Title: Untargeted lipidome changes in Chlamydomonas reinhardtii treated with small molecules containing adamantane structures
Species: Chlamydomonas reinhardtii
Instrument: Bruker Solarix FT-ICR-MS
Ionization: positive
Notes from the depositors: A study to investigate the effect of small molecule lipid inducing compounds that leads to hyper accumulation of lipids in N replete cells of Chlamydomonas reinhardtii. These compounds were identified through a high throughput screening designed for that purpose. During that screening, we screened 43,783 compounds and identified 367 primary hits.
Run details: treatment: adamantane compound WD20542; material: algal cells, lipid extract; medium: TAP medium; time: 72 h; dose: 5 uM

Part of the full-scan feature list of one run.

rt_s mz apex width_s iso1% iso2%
665 646.112 2.6e6 6 - -
670 646.130 2.8e6 5 - -
670 645.665 2.0e6 5 - -
671 1936.471 5.5e6 8 - -
672 646.079 1.8e6 6 - -
675 646.107 2.8e6 3 - -
676 646.053 2.2e6 6 - -
677 1932.320 5.0e6 5 - -
677 1928.163 4.1e6 5 - -
678 1944.899 2.8e6 5 - -
679 1936.494 5.4e6 5 - -
680 1940.687 4.5e6 5 - -
688 1936.462 5.6e6 17 - -
692 1940.655 4.6e6 17 - -
692 645.952 2.4e6 9 79 -
694 645.976 2.7e6 6 - -
697 645.985 2.6e6 10 - -
697 646.455 2.0e6 8 - -
700 1944.903 2.8e6 5 - -
701 1932.322 5.0e6 4 - -
702 645.999 2.7e6 4 - -
704 645.561 2.1e6 5 - -
705 646.491 2.1e6 4 - -
705 646.033 2.0e6 4 - -
711 1936.489 5.5e6 13 - -
711 1928.157 4.2e6 12 - -
711 1924.013 2.9e6 23 - -
716 1944.892 2.8e6 3 - -
718 645.929 2.8e6 4 - -
722 646.441 1.8e6 5 - -
723 1928.171 4.2e6 9 - -
724 645.928 2.2e6 4 - -
726 1932.327 5.0e6 9 - -
726 646.431 1.9e6 4 - -
727 645.522 1.8e6 6 - -
727 795.304 1.7e6 3 - -
731 1932.287 5.0e6 5 - -
731 790.265 4.5e6 8 42 -
731 395.169 2.9e6 9 35 -
731 791.324 2.1e6 9 - -
732 1928.131 4.2e6 7 - -
732 773.329 2.2e6 8 44 -
732 1944.865 2.8e6 5 - -
732 1181.430 1.7e6 9 - -
733 790.318 4.8e6 9 - -
733 646.364 1.7e6 7 - -
734 645.897 2.3e6 7 - -
736 645.963 2.6e6 9 - -
736 646.429 2.1e6 6 - -
736 645.498 2.1e6 8 - -
742 1936.475 5.7e6 21 - -
742 1932.302 5.1e6 31 - -
748 646.479 2.2e6 7 - -
748 645.547 2.1e6 7 - -
749 1932.324 5.1e6 7 - -
750 1940.692 4.6e6 7 - -
752 1928.144 4.2e6 21 - -
752 1924.031 2.9e6 7 - -
762 645.978 2.0e6 4 - -
762 1944.881 3.0e6 31 - -
765 646.451 2.0e6 3 - -
766 646.025 2.5e6 5 - -
766 1936.501 5.7e6 23 - -
768 1924.040 2.9e6 10 - -
773 1936.480 5.7e6 16 - -
773 629.167 1.7e6 13 - -
774 629.189 1.8e6 15 - -
780 645.606 2.7e6 5 - -
781 646.049 1.9e6 7 - -
787 646.082 1.8e6 4 - -
788 1932.359 5.1e6 17 - -
788 1940.729 4.6e6 17 - -
790 646.063 1.8e6 6 - -
791 1944.932 2.7e6 13 - -
794 1928.201 4.2e6 17 - -
794 1924.062 2.9e6 19 - -
797 1936.536 5.6e6 19 - -
800 645.585 2.6e6 5 - -
801 1944.944 2.7e6 7 - -
808 1936.570 5.3e6 3 - -
815 764.043 1.7e6 3 - -
821 645.607 2.8e6 10 - -
831 1924.086 2.8e6 21 - -
831 645.555 2.0e6 4 - -
832 646.033 2.2e6 3 - -
833 1944.975 2.9e6 11 - -
835 645.610 2.8e6 4 - -
835 645.148 2.1e6 7 - -
837 1940.750 4.6e6 21 - -
839 1928.219 4.3e6 36 - -
846 645.569 2.6e6 10 - -
849 1928.170 4.2e6 8 - -
849 1944.901 3.0e6 7 - -
851 645.521 2.9e6 7 - -
851 645.057 2.2e6 7 - -
853 1924.058 2.8e6 11 - -
854 1940.720 4.6e6 11 - -
855 1944.945 2.9e6 23 - -
856 1936.535 5.5e6 17 - -
861 646.050 2.0e6 3 - -
